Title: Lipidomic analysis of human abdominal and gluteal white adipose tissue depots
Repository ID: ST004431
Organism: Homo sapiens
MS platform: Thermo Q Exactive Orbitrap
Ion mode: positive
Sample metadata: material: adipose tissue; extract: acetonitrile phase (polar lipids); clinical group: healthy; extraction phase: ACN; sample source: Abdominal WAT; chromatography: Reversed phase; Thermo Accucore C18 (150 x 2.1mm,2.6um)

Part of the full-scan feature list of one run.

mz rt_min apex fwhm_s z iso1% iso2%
464.9123 32.12 9.3e4 295 - - -
773.2757 32.12 7.3e4 48 - - -
297.2062 32.12 5.8e4 16 - - -
614.8197 32.16 3.6e5 287 - - -
505.8641 32.16 2.8e5 982 - - -
336.3113 32.16 1.1e5 1296 - - -
522.3858 32.16 8.8e4 284 - - -
252.2041 32.16 7.2e4 72 - - -
373.2955 32.16 7.0e4 35 - - -
267.2322 32.16 6.6e4 37 - - -
341.0941 32.16 6.2e4 16 - - -
429.2407 32.21 6.3e5 305 - - -
354.8950 32.21 3.9e5 311 - - -
420.9689 32.21 1.2e5 268 - - -
624.9315 32.21 9.9e4 101 - - -
470.3336 32.21 9.0e4 109 - - -
313.1626 32.21 6.1e4 16 - - -
331.0027 32.25 4.2e5 779 - - -
616.8168 32.25 2.4e5 276 - - -
818.7822 32.25 2.1e5 239 - - -
439.3832 32.25 1.4e5 1280 - - -
742.7630 32.25 9.0e4 239 - - -
367.2466 32.25 8.3e4 37 - - -
271.1156 32.25 8.2e4 40 - - -
371.8853 32.25 6.4e4 40 - - -
546.8324 32.29 4.2e5 327 - - -
336.1293 32.29 3.3e5 779 - - -
684.8043 32.29 2.3e5 247 - - -
404.3015 32.29 9.7e4 1267 - - -
325.2008 32.29 7.9e4 483 - - -
808.7530 32.29 7.8e4 21 - - -
350.9877 32.34 2.1e5 534 - - -
328.0120 32.34 1.5e5 544 - - -
606.7880 32.34 1.3e5 374 - - -
557.8644 32.34 1.1e5 204 - - -
674.7755 32.34 1.1e5 337 - - -
301.9007 32.34 9.2e4 35 - - -
810.7520 32.34 8.1e4 263 - - -
312.3630 32.38 6.2e5 1312 - - -
257.1904 32.38 1.5e5 675 - - -
